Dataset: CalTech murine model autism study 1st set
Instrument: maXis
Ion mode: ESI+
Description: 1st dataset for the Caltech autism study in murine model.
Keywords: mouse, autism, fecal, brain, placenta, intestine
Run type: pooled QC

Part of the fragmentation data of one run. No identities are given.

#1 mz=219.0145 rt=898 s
1) 98.9751/9999
2) 101.0087/849
3) 105.0682/775
4) 116.9830/2176
5) 128.9497/922
6) 130.8579/1255
7) 130.9998/1107
8) 132.9559/3174
9) 134.9970/922
10) 138.9547/775
11) 140.0022/1107
12) 146.9777/738
13) 150.9691/1660
14) 151.9732/959
15) 153.0112/2176
16) 154.9801/1033
17) 155.9705/849
18) 157.9758/1070
19) 158.0108/959
20) 158.9980/4392
21) 173.9582/812
22) 174.9825/3100
23) 175.9501/996
24) 175.9818/1328
25) 177.0160/3320
26) 177.9818/849
27) 182.9466/1070
28) 191.9905/2510
29) 193.9274/1328
30) 193.9992/1033
31) 194.0166/1033
32) 195.0184/3469
33) 200.0204/1107
34) 212.9912/1328
35) 217.1001/4687
36) 217.1360/849

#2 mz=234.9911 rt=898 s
1) 90.9469/3640
2) 92.9000/962
3) 98.9747/1966
4) 102.9659/837
5) 116.9556/1088
6) 116.9853/1297
7) 132.9562/6860
8) 141.9703/1130
9) 142.9505/1004
10) 148.9766/2008
11) 150.9513/1130
12) 150.9700/2844
13) 152.9755/1380
14) 157.0102/1004
15) 158.9970/2259
16) 160.9050/920
17) 165.0044/1088
18) 170.9501/1004
19) 173.9530/1046
20) 173.9836/1589
21) 174.9931/837
22) 176.9987/2427
23) 177.9965/2551
24) 184.8790/1046
25) 188.0385/1255
26) 189.0387/837
27) 190.9690/1380
28) 191.9724/9999
29) 192.0066/1255
30) 195.0137/1297
31) 197.1557/1004
32) 206.9978/1422
33) 209.0327/1171
34) 209.9604/1171
35) 212.9540/1380
36) 216.9369/879

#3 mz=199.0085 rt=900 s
1) 90.9465/1352
2) 98.9754/3891
3) 111.9843/1900
4) 116.9854/1105
5) 129.9914/436
6) 132.9573/2893
7) 134.9945/691
8) 142.9556/789
9) 150.9679/1105
10) 155.9743/9999
11) 157.9730/1180
12) 158.9718/406
13) 159.0019/451
14) 173.9843/6303
15) 175.9832/917
16) 177.9818/443
17) 191.9977/473

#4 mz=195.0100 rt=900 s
1) 90.9513/552
2) 98.9808/419
3) 111.9847/618
4) 129.9939/541
5) 130.9642/729
6) 131.9603/541
7) 132.9580/3266
8) 135.0446/1545
9) 142.9520/1766
10) 146.9927/453
11) 150.9691/1501
12) 153.9781/1137
13) 155.9733/8993
14) 158.9949/475
15) 171.9875/2119
16) 173.9837/9999
17) 180.0003/485
18) 192.9799/1346

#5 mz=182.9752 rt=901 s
1) 88.9321/1262
2) 95.9707/853
3) 97.0643/1092
4) 97.9686/3447
5) 98.9767/9999
6) 102.9666/682
7) 107.0397/751
8) 113.9643/3071
9) 113.9855/853
10) 116.9875/2832
11) 118.9428/1194
12) 122.9450/785
13) 127.9804/2184
14) 128.9368/716
15) 131.9747/2184
16) 132.9253/580
17) 134.9973/1843
18) 136.9606/1092
19) 137.0283/580
20) 138.9669/716
21) 140.0027/956
22) 141.9592/3686
23) 142.0385/956
24) 142.9561/1365
25) 143.9580/716
26) 146.9738/648
27) 157.9772/546
28) 158.9719/1399
29) 159.9142/682
30) 159.9440/1058
31) 159.9747/2286
32) 160.0466/614
33) 169.9914/1024
34) 176.9768/853
35) 179.0482/1126
36) 179.9875/751

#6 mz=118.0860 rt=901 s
1) 75.9350/732
2) 78.9792/854
3) 97.9685/1341
4) 98.9747/9999
5) 99.0570/569
6) 99.9790/2519
7) 116.0022/1301
8) 118.0880/5527

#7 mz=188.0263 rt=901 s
1) 84.9585/664
2) 98.9755/9999
3) 99.9785/1172
4) 111.9856/1016
5) 116.9868/1797
6) 117.9626/1250
7) 120.9785/859
8) 121.0612/1640
9) 124.0278/859
10) 127.0918/937
11) 127.9535/1055
12) 129.9572/1016
13) 131.0217/1055
14) 131.9723/1211
15) 134.9975/3047
16) 139.0125/898
17) 139.9996/1211
18) 141.0019/1758
19) 144.0001/703
20) 144.9919/1328
21) 145.0261/1367
22) 146.0106/1367
23) 147.9788/1094
24) 148.9800/1289
25) 161.0169/1211
26) 162.9970/1562
27) 163.0188/6718
28) 165.0297/1445
29) 166.9822/625
30) 168.9838/1016
31) 172.9806/1016
32) 174.9898/742
33) 176.0022/625
34) 180.9707/1406
35) 181.0214/1172
36) 181.9779/1289
